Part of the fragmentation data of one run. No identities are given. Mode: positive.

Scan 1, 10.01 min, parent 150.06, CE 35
strong (>30%): 104.20 133.13
weak (<5%): 102.29

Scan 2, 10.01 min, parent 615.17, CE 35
strong (>30%): 422.94
medium (5-30%): 308.11 404.90
weak (<5%): 231.04 360.99 449.07

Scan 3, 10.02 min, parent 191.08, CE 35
strong (>30%): 173.11
medium (5-30%): 107.44 121.23 128.23 131.19 135.25 141.13 144.29 145.29 147.30 149.31 150.13 158.81 163.32 167.52 168.32 182.25
weak (<5%): 95.23 109.15 119.18 133.32 191.13

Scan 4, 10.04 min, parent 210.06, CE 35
strong (>30%): 192.94
medium (5-30%): 174.99

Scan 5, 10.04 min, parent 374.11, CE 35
strong (>30%): 182.21 330.19
medium (5-30%): 129.23 164.99 198.32 284.42 288.15 314.08 356.24 359.08
weak (<5%): 147.20 160.02 193.51 205.56 212.17 254.92 278.44 326.16 329.16 345.82 357.22 360.20

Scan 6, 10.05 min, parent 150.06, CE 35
strong (>30%): 104.18 133.13
weak (<5%): 102.30

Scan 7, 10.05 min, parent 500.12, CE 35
strong (>30%): 174.92 370.14 394.28 405.30 440.31 463.36 482.10 483.44
medium (5-30%): 182.27 260.33 290.29 317.92 453.39

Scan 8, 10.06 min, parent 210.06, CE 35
strong (>30%): 192.92
medium (5-30%): 175.10

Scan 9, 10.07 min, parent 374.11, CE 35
strong (>30%): 182.22 330.20
medium (5-30%): 136.33 164.05 165.18 198.36 230.37 234.03 288.45 332.32 356.11 360.16 364.87
weak (<5%): 123.33 133.39 150.38 218.23 223.05 231.24 264.22 301.51 314.21

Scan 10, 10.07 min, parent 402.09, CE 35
strong (>30%): 198.18 205.23 347.14 365.94 367.31 383.58 384.27
medium (5-30%): 127.24 165.12 182.18 183.18 210.05 228.32 240.04 258.14 299.13 307.02 320.45 326.14 327.03 344.06 355.50

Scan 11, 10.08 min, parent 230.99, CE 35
strong (>30%): 213.07
medium (5-30%): 116.26 155.28 171.19 212.27 214.26 221.84
weak (<5%): 86.46 99.29 132.64 144.24 169.44 184.15 194.22 195.02 196.23 198.47

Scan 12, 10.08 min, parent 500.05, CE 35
strong (>30%): 185.32 188.08 244.97 307.04 318.93 327.09 395.32 403.18 419.10 439.58 481.70

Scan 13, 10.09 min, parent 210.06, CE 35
strong (>30%): 192.96
medium (5-30%): 175.08

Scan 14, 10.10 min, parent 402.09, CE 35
strong (>30%): 240.23 314.20 370.42 373.19 383.85
medium (5-30%): 158.50 183.16 191.07 204.96 224.16 327.41 344.75 357.95 371.32

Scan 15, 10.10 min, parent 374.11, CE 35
strong (>30%): 182.16
medium (5-30%): 136.14 141.10 164.16 165.40 248.24 330.23 332.20 343.29 356.34
weak (<5%): 123.30 126.45 147.17 180.42 198.31 212.18 240.47 258.29 279.18 288.34 327.59 339.41

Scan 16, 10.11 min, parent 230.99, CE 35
strong (>30%): 212.40 213.13 214.32
medium (5-30%): 96.41 108.98 116.39 125.70 148.25 156.07 167.18 196.32 198.91 222.10
weak (<5%): 128.19 130.97 158.90 161.32 171.38 175.02 187.11 195.32 203.18

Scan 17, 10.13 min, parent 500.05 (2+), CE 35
strong (>30%): 308.05 341.30 403.65 482.30
medium (5-30%): 165.35 173.99 179.33 366.57 407.72 454.18 483.48

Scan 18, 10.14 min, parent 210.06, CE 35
strong (>30%): 192.95
medium (5-30%): 175.07

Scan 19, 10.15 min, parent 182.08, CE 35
strong (>30%): 165.11
medium (5-30%): 136.18

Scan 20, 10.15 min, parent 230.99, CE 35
strong (>30%): 212.09 213.15
medium (5-30%): 104.08 143.33 171.33 185.07 186.90 195.00 199.12 201.25 203.13 214.07
weak (<5%): 86.37 129.27 132.29 146.36 159.27 160.16 202.19 208.69 210.29 211.09

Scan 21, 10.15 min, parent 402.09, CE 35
strong (>30%): 198.22 240.24 392.91 394.05
medium (5-30%): 194.90 217.36 221.19 222.85 229.27 258.83 261.00 268.36 281.09 286.35 306.40 347.67 349.23 358.15 383.40 384.24 385.28 387.22

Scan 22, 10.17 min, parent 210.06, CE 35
strong (>30%): 192.93
medium (5-30%): 175.02

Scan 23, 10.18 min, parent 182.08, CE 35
strong (>30%): 165.17
medium (5-30%): 136.18

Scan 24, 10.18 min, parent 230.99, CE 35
strong (>30%): 129.05 132.28 181.28 185.14 186.94 198.77 203.17 207.96 212.15 213.14
medium (5-30%): 128.18 135.32 142.19 143.15 147.17 168.25 178.58 179.30 182.22 189.43 202.00 209.49

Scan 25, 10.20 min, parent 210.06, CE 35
strong (>30%): 192.93
medium (5-30%): 175.09

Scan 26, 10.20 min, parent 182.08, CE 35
strong (>30%): 165.11
medium (5-30%): 136.23

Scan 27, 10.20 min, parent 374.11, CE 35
strong (>30%): 182.14 198.29 292.54 356.02
medium (5-30%): 165.18 178.04 179.33 200.17 230.30 238.33 272.07 278.13 279.30 288.27 299.22 328.56 331.19 338.57 357.26 359.04 359.81 364.68

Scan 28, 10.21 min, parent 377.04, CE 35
strong (>30%): 308.14 309.10
weak (<5%): 359.03

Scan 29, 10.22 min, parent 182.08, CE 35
strong (>30%): 165.13
medium (5-30%): 136.19

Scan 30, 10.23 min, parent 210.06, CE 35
strong (>30%): 192.92
medium (5-30%): 175.03

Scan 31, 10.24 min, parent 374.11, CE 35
strong (>30%): 165.10 182.22 278.98 356.20
medium (5-30%): 138.33 163.68 164.29 178.30 197.82 211.17 277.78 281.99 305.80 310.94 313.07 328.73 331.13 337.98 342.37 343.11 360.21 365.07

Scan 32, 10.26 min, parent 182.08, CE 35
strong (>30%): 165.14
medium (5-30%): 136.20

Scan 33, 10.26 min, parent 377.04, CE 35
strong (>30%): 307.99 308.99
weak (<5%): 358.97

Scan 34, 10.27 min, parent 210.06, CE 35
strong (>30%): 192.90
medium (5-30%): 175.07

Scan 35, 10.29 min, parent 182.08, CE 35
strong (>30%): 165.11
medium (5-30%): 136.18

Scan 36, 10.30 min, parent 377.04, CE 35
strong (>30%): 307.99 308.99
weak (<5%): 359.01

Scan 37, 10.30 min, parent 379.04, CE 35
strong (>30%): 309.99 310.99

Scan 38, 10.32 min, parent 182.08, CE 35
strong (>30%): 165.15
medium (5-30%): 136.22

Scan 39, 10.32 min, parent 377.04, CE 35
strong (>30%): 308.98
medium (5-30%): 307.99
weak (<5%): 359.08

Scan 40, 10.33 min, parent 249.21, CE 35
strong (>30%): 115.18 173.07
medium (5-30%): 101.16 114.19 117.22 132.20 172.45 175.14 231.00
weak (<5%): 86.50 97.33 133.12 134.73 153.18 168.49 185.95 189.19 191.33 193.17 217.19 221.20 226.65

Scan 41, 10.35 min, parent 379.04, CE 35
strong (>30%): 309.99 310.95

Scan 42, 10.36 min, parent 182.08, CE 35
strong (>30%): 165.11
medium (5-30%): 136.20

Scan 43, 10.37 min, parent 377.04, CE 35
strong (>30%): 309.01
medium (5-30%): 308.00

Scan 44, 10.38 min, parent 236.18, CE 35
strong (>30%): 86.30
medium (5-30%): 87.31
weak (<5%): 166.16

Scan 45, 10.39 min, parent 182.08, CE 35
strong (>30%): 165.09
medium (5-30%): 136.20

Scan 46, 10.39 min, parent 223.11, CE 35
strong (>30%): 152.24 153.28 177.02 205.14 207.17
medium (5-30%): 95.46 136.98 147.11 155.02 159.23 169.07 172.32 178.18 181.35 182.24 187.15 188.05 190.68 195.07 214.63
weak (<5%): 93.36 145.25

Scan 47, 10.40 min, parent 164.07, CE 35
strong (>30%): 118.21 133.14
medium (5-30%): 116.28
weak (<5%): 70.40

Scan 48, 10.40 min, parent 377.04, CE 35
strong (>30%): 308.00 309.00

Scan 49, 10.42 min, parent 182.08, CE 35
strong (>30%): 165.14
medium (5-30%): 136.18

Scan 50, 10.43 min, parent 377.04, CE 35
strong (>30%): 307.97 309.00

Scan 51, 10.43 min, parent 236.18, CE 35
strong (>30%): 86.30
medium (5-30%): 87.31
weak (<5%): 166.14

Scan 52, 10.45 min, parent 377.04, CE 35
strong (>30%): 308.01 309.02
weak (<5%): 359.13

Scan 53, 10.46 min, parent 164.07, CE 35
strong (>30%): 118.21 133.15
medium (5-30%): 116.19
weak (<5%): 70.39

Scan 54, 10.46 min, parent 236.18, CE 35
strong (>30%): 86.28
medium (5-30%): 87.31
weak (<5%): 166.18

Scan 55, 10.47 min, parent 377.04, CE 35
strong (>30%): 308.06 308.98

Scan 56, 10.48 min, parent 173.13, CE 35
strong (>30%): 127.23 131.36 145.31 155.15
medium (5-30%): 59.38 114.69 115.35 116.69 117.33 129.33 130.29 132.25 141.26 144.53 150.99 152.24 156.35 164.60
weak (<5%): 109.14 113.10

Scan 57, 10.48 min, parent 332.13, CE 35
strong (>30%): 314.09
medium (5-30%): 152.17 170.14
weak (<5%): 108.26 136.24

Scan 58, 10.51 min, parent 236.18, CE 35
strong (>30%): 86.28
medium (5-30%): 87.31
weak (<5%): 166.19

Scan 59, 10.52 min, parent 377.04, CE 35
strong (>30%): 307.98 308.97

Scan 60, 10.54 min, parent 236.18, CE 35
strong (>30%): 86.27
medium (5-30%): 87.38
weak (<5%): 166.22

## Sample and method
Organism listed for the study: Spinacia oleracea
MS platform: LTQ-FT (Thermo Fisher Scientific)
Run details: cultivar: Kanaji; organism: Spinacia oleracea; tissue: leaf
Study: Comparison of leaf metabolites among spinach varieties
